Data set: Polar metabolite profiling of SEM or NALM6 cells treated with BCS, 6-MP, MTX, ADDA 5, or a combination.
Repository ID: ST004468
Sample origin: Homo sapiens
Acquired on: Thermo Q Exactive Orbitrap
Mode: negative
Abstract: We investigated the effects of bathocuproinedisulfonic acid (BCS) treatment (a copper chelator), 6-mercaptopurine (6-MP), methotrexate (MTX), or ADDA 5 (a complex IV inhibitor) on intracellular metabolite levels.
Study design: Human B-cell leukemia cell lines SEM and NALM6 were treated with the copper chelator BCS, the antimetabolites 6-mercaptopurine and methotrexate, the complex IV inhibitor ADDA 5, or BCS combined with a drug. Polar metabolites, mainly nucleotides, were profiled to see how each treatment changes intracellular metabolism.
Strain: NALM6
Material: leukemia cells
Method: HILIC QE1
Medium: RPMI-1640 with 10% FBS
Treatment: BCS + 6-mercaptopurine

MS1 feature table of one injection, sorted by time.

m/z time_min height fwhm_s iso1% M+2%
357.028 8.32 5.4e5 4 - -
231.062 8.32 5.4e5 4 - -
227.068 8.32 5.2e5 5 - -
95.980 8.32 5.2e5 8 - -
313.998 8.32 5.2e5 5 - -
327.034 8.32 5.1e5 3 - -
354.997 8.32 5.1e5 4 - -
275.041 8.32 5.0e5 4 - -
489.070 8.32 4.9e5 5 - -
417.116 8.32 4.9e5 5 - -
246.062 8.32 4.9e5 5 - -
476.070 8.32 4.8e5 4 - -
433.081 8.32 4.7e5 3 - -
350.976 8.32 4.7e5 4 - -
377.074 8.32 4.6e5 5 - -
373.040 8.40 7.4e6 3 - -
306.986 8.40 7.3e6 3 15 9
257.982 8.40 5.2e6 3 - -
214.049 8.40 4.7e6 11 - -
247.046 8.40 4.3e6 3 - -
305.052 8.40 4.2e6 3 - -
406.009 8.40 4.0e6 3 15 1
385.063 8.40 3.9e6 3 15 -
229.977 8.40 3.7e6 3 5 -
374.043 8.40 3.1e6 3 - -
323.063 8.40 2.9e6 3 - -
321.047 8.40 2.8e6 3 14 3
331.073 8.40 2.7e6 3 16 9
327.048 8.40 2.4e6 3 - -
573.032 8.40 2.3e6 3 - -
104.035 8.40 2.3e6 13 - -
358.047 8.40 2.3e6 4 - -
261.073 8.40 2.1e6 3 16 -
393.049 8.40 2.0e6 3 17 -
255.063 8.40 1.8e6 3 - -
189.004 8.40 1.6e6 6 - -
382.025 8.40 1.5e6 3 12 -
390.082 8.40 1.5e6 3 - -
253.003 8.40 1.4e6 4 - -
457.057 8.40 1.3e6 3 26 -
353.994 8.40 1.2e6 4 - -
146.040 8.40 1.2e6 6 - -
365.037 8.40 1.1e6 4 19 -
335.017 8.40 1.1e6 4 - -
292.068 8.40 1.1e6 4 - -
332.063 8.40 1.1e6 4 24 -
245.031 8.40 1.0e6 3 - -
278.999 8.40 9.7e5 5 - -
339.058 8.40 9.5e5 4 18 -
259.985 8.40 9.3e5 12 - -
337.042 8.40 8.5e5 4 - -
234.992 8.40 8.4e5 5 - -
231.051 8.40 8.4e5 4 - -
303.466 8.40 8.4e5 4 25 -
265.057 8.40 8.2e5 4 - -
262.018 8.40 8.1e5 12 - -
275.041 8.40 7.6e5 3 - -
291.073 8.40 7.4e5 4 - -
570.998 8.40 7.2e5 8 - -
389.014 8.40 7.2e5 3 - -
382.966 8.40 7.2e5 4 - -
293.052 8.40 6.4e5 3 - -
389.034 8.40 6.3e5 5 - -
144.030 8.40 6.3e5 18 - -
426.938 8.40 6.2e5 8 - -
317.033 8.40 5.8e5 8 - -
248.078 8.40 5.7e5 5 - -
349.042 8.40 5.7e5 4 - -
327.034 8.40 5.7e5 5 - -
338.074 8.40 5.7e5 8 4 -
335.063 8.40 5.6e5 4 - -
392.053 8.40 5.5e5 3 - -
405.069 8.40 5.3e5 9 - -
263.041 8.40 5.2e5 4 - -
165.067 8.40 5.2e5 6 - -
276.073 8.40 5.1e5 4 - -
334.077 8.40 5.1e5 4 - -
295.068 8.40 5.0e5 8 - -
259.978 8.40 5.0e5 8 - -
172.025 8.40 5.0e5 14 - -
239.068 8.40 4.9e5 4 - -
251.042 8.40 4.9e5 5 - -
433.081 8.40 4.9e5 4 - -
322.078 8.40 4.8e5 5 - -
272.089 8.40 4.8e5 9 - -
230.067 8.40 4.8e5 10 - -
361.023 8.40 4.5e5 9 - -
235.046 8.40 4.5e5 4 - -
214.036 8.43 8.8e5 13 - -
309.019 8.48 4.9e6 9 12 5
257.982 8.48 4.9e6 9 13 -
169.992 8.48 4.0e6 27 - -
261.073 8.48 2.9e6 10 - -
396.999 8.48 2.9e6 9 20 2
396.961 8.48 2.2e6 10 - -
320.063 8.48 1.8e6 10 - -
366.067 8.48 1.3e6 5 12 -
255.233 8.48 1.2e6 4 - -
151.052 8.48 1.1e6 14 - -
138.986 8.48 9.9e5 8 - -
409.044 8.48 9.1e5 10 - -
255.063 8.48 8.7e5 4 - -
302.053 8.48 7.9e5 12 - -
139.023 8.48 7.8e5 11 - -
179.046 8.48 7.2e5 13 - -
183.013 8.48 6.8e5 6 - -
135.057 8.48 6.5e5 8 - -
294.084 8.48 6.2e5 10 21 -
167.005 8.48 6.0e5 6 - -
181.992 8.48 5.0e5 6 - -
139.004 8.48 4.8e5 6 - -
293.176 8.48 4.5e5 3 - -
353.009 8.48 4.5e5 13 7 -
94.981 8.51 6.8e6 6 - -
74.025 8.51 1.8e6 18 - -
185.987 8.51 4.8e5 10 - -
123.999 8.54 3.6e6 16 - -
155.993 8.54 3.0e6 8 - -
137.041 8.54 1.5e6 8 - -
118.051 8.54 1.3e6 8 - -
132.030 8.54 1.2e6 8 - -
150.044 8.54 9.8e5 8 - -
123.057 8.54 8.9e5 10 - -
125.025 8.54 8.8e5 26 - -
181.062 8.54 8.7e5 8 - -
251.024 8.54 8.4e5 4 - -
166.015 8.54 6.3e5 14 - -
130.015 8.54 5.7e5 6 - -
197.977 8.54 5.6e5 6 - -
121.041 8.54 5.1e5 8 - -
307.065 8.56 5.7e6 5 - -
327.048 8.56 2.4e6 8 - -
413.067 8.56 2.4e6 5 - -
558.066 8.56 1.6e6 3 - -
335.063 8.56 8.0e5 3 - -
525.038 8.56 7.7e5 8 - -
247.094 8.56 7.7e5 3 - -
225.052 8.56 7.3e5 6 - -
429.062 8.56 6.8e5 3 - -
337.998 8.56 6.1e5 10 24 -
261.063 8.56 5.6e5 6 - -
348.043 8.56 5.5e5 5 - -
417.116 8.56 5.4e5 5 - -
153.990 8.56 4.7e5 8 - -
273.073 8.56 4.6e5 3 - -
174.017 8.62 6.8e6 6 - -
94.981 8.67 7.1e6 6 - -
347.039 8.67 6.9e6 3 12 -
257.982 8.67 6.2e6 3 13 19
123.999 8.67 6.0e6 11 - -
307.065 8.67 5.8e6 3 9 4
106.996 8.67 5.1e6 11 - -
413.067 8.67 4.4e6 3 17 5
675.070 8.67 4.2e6 3 23 11
277.057 8.67 3.7e6 3 - -
155.993 8.67 3.5e6 11 - -
309.019 8.67 3.3e6 3 - -
89.025 8.67 3.2e6 11 - -
110.025 8.67 3.0e6 18 - -
409.044 8.67 2.7e6 3 - -
327.048 8.67 2.6e6 3 16 -
320.063 8.67 2.4e6 3 - -
274.058 8.67 2.2e6 3 - -
291.084 8.67 2.2e6 3 13 -
566.980 8.67 2.1e6 3 32 -
302.052 8.67 2.1e6 3 - -
78.959 8.67 2.0e6 6 - -
375.038 8.67 2.0e6 3 - -
249.062 8.67 2.0e6 3 14 -
248.984 8.67 2.0e6 3 - -
261.073 8.67 1.9e6 3 13 -
305.052 8.67 1.9e6 3 - -
112.988 8.67 1.7e6 11 - -
124.041 8.67 1.7e6 6 - -
245.972 8.67 1.7e6 3 - -
558.066 8.67 1.6e6 3 13 -
80.965 8.67 1.6e6 11 - -
229.012 8.67 1.6e6 3 - -
323.063 8.67 1.6e6 3 12 -
569.013 8.67 1.6e6 5 30 -
396.999 8.67 1.5e6 3 - -
457.057 8.67 1.5e6 3 24 19
247.094 8.67 1.5e6 3 - -
88.004 8.67 1.4e6 47 - -
96.970 8.67 1.4e6 11 - -
192.988 8.67 1.4e6 6 - -
336.106 8.67 1.4e6 3 22 -
335.017 8.67 1.3e6 3 - -
181.062 8.67 1.3e6 6 - -
411.051 8.67 1.3e6 3 - -
151.051 8.67 1.3e6 11 - -
189.052 8.67 1.2e6 11 - -
366.067 8.67 1.2e6 3 - -
259.057 8.67 1.2e6 3 - -
341.046 8.67 1.1e6 3 - -
212.057 8.67 1.1e6 13 - -
331.073 8.67 1.1e6 3 - -
381.045 8.67 1.1e6 3 - -
212.963 8.67 1.1e6 6 - -
319.079 8.67 1.1e6 3 21 -
499.062 8.67 1.0e6 3 28 -
336.071 8.67 1.0e6 10 6 -
113.025 8.67 1.0e6 11 - -
647.082 8.67 1.0e6 3 6 -
179.046 8.67 1.0e6 11 - -
255.234 8.67 1.0e6 3 - -
118.051 8.67 1.0e6 6 - -
371.020 8.67 9.5e5 3 - -
150.044 8.67 9.3e5 6 - -
251.024 8.67 9.2e5 5 - -
229.977 8.67 9.0e5 3 - -
335.063 8.67 9.0e5 4 - -
429.062 8.67 8.9e5 3 36 -
161.009 8.67 8.3e5 11 - -
382.966 8.67 8.3e5 3 - -
409.099 8.67 8.1e5 3 - -
321.047 8.67 8.1e5 4 - -
408.048 8.67 7.9e5 3 - -
142.051 8.67 7.9e5 11 - -
129.031 8.67 7.9e5 19 - -
603.093 8.67 7.8e5 3 26 -
525.038 8.67 7.7e5 3 25 -
167.005 8.67 7.7e5 6 - -
385.017 8.67 7.6e5 3 - -
364.991 8.67 7.6e5 3 26 -
589.027 8.67 7.5e5 3 - -
110.991 8.67 7.5e5 13 - -
365.003 8.67 7.4e5 3 - -
325.998 8.67 7.3e5 3 - -
225.052 8.67 7.3e5 3 - -
247.046 8.67 7.1e5 3 - -
139.023 8.67 7.0e5 6 - -
172.062 8.67 6.9e5 10 - -
401.991 8.67 6.6e5 3 - -
273.073 8.67 6.6e5 4 - -
130.015 8.67 6.5e5 11 - -
294.084 8.67 6.5e5 4 - -
534.960 8.67 6.4e5 3 - -
497.052 8.67 6.4e5 4 30 -
200.986 8.67 6.3e5 13 - -
337.999 8.67 6.3e5 4 - -
197.057 8.67 5.9e5 6 - -
427.055 8.67 5.9e5 3 - -
374.042 8.67 5.9e5 4 - -
261.062 8.67 5.9e5 3 - -
98.025 8.67 5.9e5 19 - -
276.988 8.67 5.7e5 4 - -
678.074 8.67 5.6e5 3 - -
265.057 8.67 5.6e5 3 - -
83.025 8.67 5.6e5 11 - -
172.958 8.67 5.6e5 10 - -
145.062 8.67 5.6e5 6 - -
276.073 8.67 5.5e5 3 - -
98.967 8.67 5.5e5 6 - -
86.025 8.67 5.4e5 15 - -
338.075 8.67 5.3e5 3 - -
214.985 8.67 5.3e5 24 - -
181.992 8.67 5.3e5 11 - -
290.991 8.67 5.2e5 3 - -
306.076 8.67 5.2e5 3 - -
453.090 8.67 5.2e5 3 - -
292.068 8.67 5.1e5 3 - -
417.116 8.67 5.1e5 3 - -
193.024 8.67 5.0e5 5 - -
364.070 8.67 4.8e5 4 - -
335.044 8.67 4.8e5 4 - -
399.981 8.67 4.7e5 3 - -
358.053 8.67 4.7e5 4 - -
153.067 8.67 4.7e5 6 - -
379.034 8.67 4.6e5 5 - -
76.970 8.67 4.6e5 10 - -
458.041 8.67 4.6e5 3 - -
426.938 8.67 4.5e5 3 - -
563.950 8.67 4.5e5 4 - -
112.041 8.67 4.5e5 11 - -
118.999 8.70 8.8e5 6 - -
72.993 8.70 6.8e5 13 - -
138.020 8.75 4.8e6 13 - -
199.983 8.75 3.6e6 18 - -
136.040 8.75 2.0e6 18 - -
160.041 8.75 1.9e6 18 - -
196.062 8.75 1.4e6 13 - -
193.062 8.75 1.2e6 13 - -
138.986 8.75 1.1e6 13 - -
109.041 8.75 9.5e5 24 - -
140.035 8.75 8.8e5 13 - -
125.024 8.75 7.8e5 13 - -
153.031 8.75 7.7e5 24 - -
134.047 8.75 6.4e5 18 - -
168.984 8.75 5.6e5 13 - -
217.036 8.75 5.1e5 13 - -
197.997 8.75 5.1e5 6 - -
163.052 8.75 4.8e5 18 - -
178.051 8.75 4.7e5 13 - -
283.265 8.75 4.6e5 5 - -
137.025 8.75 4.5e5 26 - -
391.034 8.78 6.0e6 4 - -
306.986 8.78 6.0e6 5 14 -
257.982 8.78 5.4e6 5 12 18
413.067 8.78 3.7e6 5 16 5
409.044 8.78 3.5e6 4 - -
381.982 8.78 2.6e6 5 21 10
275.042 8.78 1.8e6 5 8 -
365.085 8.78 1.7e6 5 15 -
336.106 8.78 1.7e6 5 - -
305.052 8.78 1.5e6 4 - -
229.012 8.78 1.3e6 5 - -
122.025 8.78 1.2e6 27 - -
248.969 8.78 1.2e6 4 14 -
323.063 8.78 1.1e6 6 - -
137.036 8.78 1.1e6 48 - -
255.234 8.78 1.1e6 5 16 -
457.057 8.78 1.0e6 5 23 -
409.100 8.78 1.0e6 5 26 -
152.989 8.78 1.0e6 24 - -
458.041 8.78 9.7e5 10 - -
366.067 8.78 9.6e5 5 16 -
248.078 8.78 8.8e5 5 - -
168.013 8.78 8.7e5 18 - -
364.992 8.78 7.9e5 5 - -
247.094 8.78 7.9e5 6 - -
135.057 8.78 7.9e5 13 - -
385.063 8.78 7.6e5 4 - -
141.019 8.78 7.5e5 18 - -
319.031 8.78 6.9e5 5 - -
364.070 8.78 6.8e5 3 - -
337.090 8.78 6.4e5 4 - -
487.102 8.78 5.9e5 6 5 -
213.002 8.78 5.8e5 16 - -
293.176 8.78 5.7e5 5 - -
199.025 8.78 5.7e5 18 - -
261.062 8.78 5.5e5 6 - -
172.025 8.78 5.5e5 18 - -
212.075 8.78 5.4e5 19 - -
290.991 8.78 5.1e5 8 - -
396.971 8.78 5.1e5 5 - -
230.067 8.78 5.0e5 6 - -
165.067 8.78 4.8e5 13 - -
276.073 8.78 4.6e5 5 - -
174.017 8.80 4.7e6 13 - -
111.009 8.86 5.1e6 6 6 -
114.020 8.86 6.3e5 29 - -
391.034 8.89 5.1e6 6 - -
165.060 8.89 2.8e6 23 - -
426.023 8.89 1.5e6 6 - -
140.965 8.89 1.4e6 11 - -
249.062 8.89 1.0e6 6 - -
259.985 8.89 6.9e5 6 - -
245.972 8.94 5.9e5 3 - -
257.982 8.97 4.8e6 4 14 14
408.048 8.97 4.7e6 3 - -
606.076 8.97 4.7e6 3 25 5
431.078 8.97 4.7e6 3 21 -
306.986 8.97 4.6e6 3 12 11
138.020 8.97 4.2e6 23 - -
367.052 8.97 4.1e6 4 13 -
363.034 8.97 3.5e6 3 - -
475.067 8.97 3.5e6 3 - -
390.037 8.97 3.2e6 4 - -
426.023 8.97 2.7e6 3 10 -
126.020 8.97 2.2e6 21 - -
503.056 8.97 2.0e6 3 - -
112.988 8.97 1.6e6 10 - -
320.063 8.97 1.6e6 4 - -
435.079 8.97 1.6e6 3 - -
385.063 8.97 1.6e6 4 10 -
249.062 8.97 1.5e6 3 11 -
318.095 8.97 1.5e6 4 12 -
277.057 8.97 1.4e6 3 - -
339.058 8.97 1.4e6 4 16 -
274.058 8.97 1.4e6 4 11 -
275.041 8.97 1.4e6 4 - -
248.969 8.97 1.3e6 4 - -
366.971 8.97 1.2e6 3 20 -
302.052 8.97 1.2e6 4 12 -
302.534 8.97 1.2e6 4 43 -
381.045 8.97 1.2e6 3 - -
425.004 8.97 1.2e6 4 - -
341.073 8.97 1.1e6 4 15 -
428.058 8.97 1.1e6 4 - -
402.061 8.97 1.0e6 4 23 -
258.039 8.97 1.0e6 3 - -
152.981 8.97 9.8e5 11 - -
347.043 8.97 9.4e5 4 4 -
365.085 8.97 8.1e5 3 - -
366.067 8.97 8.0e5 4 - -
423.041 8.97 8.0e5 3 - -
144.030 8.97 8.0e5 27 - -
365.054 8.97 7.9e5 3 - -
364.070 8.97 7.9e5 3 - -
291.084 8.97 7.9e5 4 - -
265.057 8.97 7.5e5 4 - -
382.080 8.97 7.5e5 3 - -
405.030 8.97 7.0e5 3 32 62
321.047 8.97 6.8e5 4 - -
311.063 8.97 6.1e5 4 - -
531.987 8.97 6.0e5 4 23 -
267.073 8.97 6.0e5 4 - -
361.019 8.97 5.4e5 3 - -
290.991 8.97 5.4e5 4 - -
